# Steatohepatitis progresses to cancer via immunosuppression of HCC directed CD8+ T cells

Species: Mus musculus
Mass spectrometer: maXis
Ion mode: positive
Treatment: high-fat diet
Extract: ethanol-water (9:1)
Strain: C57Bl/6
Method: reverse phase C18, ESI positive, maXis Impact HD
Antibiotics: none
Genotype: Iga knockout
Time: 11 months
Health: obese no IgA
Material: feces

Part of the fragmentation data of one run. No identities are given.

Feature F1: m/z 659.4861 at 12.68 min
657.5419: 999; 656.5345: 597; 659.4825: 333; 235.1298: 126; 249.1480: 117; 221.1157: 115; 207.1015: 103; 291.1535: 98; 361.2379: 95; 655.5270: 86

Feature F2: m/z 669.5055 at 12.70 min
669.5055: 999; 667.4899: 320; 263.1636: 89; 666.4756: 56; 364.2551: 46; 289.1794: 46; 667.5718: 45; 347.2580: 34; 648.6264: 33; 666.5577: 33

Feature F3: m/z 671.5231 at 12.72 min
671.5223: 999; 669.5079: 987; 668.4929: 118; 263.1623: 94; 347.2586: 46; 247.1687: 42; 289.1731: 36; 348.2595: 33; 364.2671: 28; 320.2234: 27

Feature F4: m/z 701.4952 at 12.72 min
184.0735: 999; 701.4988: 283; 309.1683: 232; 223.1308: 199; 339.2889: 198; 249.1476: 181; 235.1340: 158; 379.2461: 153; 699.4951: 144; 347.2551: 142

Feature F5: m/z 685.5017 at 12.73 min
685.5056: 999; 683.4841: 362; 683.5575: 353; 682.5463: 254; 291.1582: 137; 275.1635: 134; 681.5411: 97; 683.4133: 90; 117.0878: 70; 346.2408: 68

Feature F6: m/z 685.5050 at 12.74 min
685.5001: 999; 683.4847: 514; 683.5548: 243; 682.5426: 217; 275.1604: 150; 681.5399: 96; 333.2073: 91; 247.1330: 80; 517.3795: 76; 303.1992: 74

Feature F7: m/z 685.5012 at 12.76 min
685.5008: 999; 683.4943: 275; 682.5443: 267; 275.1648: 228; 683.5497: 196; 361.2335: 145; 223.1315: 89; 345.2442: 66; 346.2510: 63; 305.1800: 62

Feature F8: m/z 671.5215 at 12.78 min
671.5190: 999; 669.5047: 558; 364.2593: 105; 347.2584: 68; 263.1620: 63; 668.5010: 55; 207.1361: 50; 223.1306: 35; 194.1262: 33; 313.2820: 28

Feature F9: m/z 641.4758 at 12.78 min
641.4720: 999; 639.5308: 627; 639.4605: 224; 363.2487: 158; 345.2396: 141; 335.2203: 140; 333.2027: 119; 294.2437: 96; 247.1312: 95; 347.2583: 87

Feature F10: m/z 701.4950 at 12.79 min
184.0737: 999; 701.4999: 336; 291.1587: 236; 249.1454: 231; 309.1667: 182; 223.1294: 147; 235.1299: 144; 339.2915: 135; 347.2553: 127; 699.4742: 85

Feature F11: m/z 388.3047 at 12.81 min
106.0638: 999; 107.0686: 128; 388.3057: 107; 378.3386: 68; 123.1190: 56; 341.2039: 51; 239.2376: 50; 356.3435: 39; 83.0838: 37; 95.0487: 37

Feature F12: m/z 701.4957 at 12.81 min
184.0738: 999; 249.1461: 455; 701.5005: 432; 339.2923: 272; 223.1302: 264; 309.1669: 216; 361.2338: 214; 235.1298: 203; 699.4828: 190; 291.1565: 176
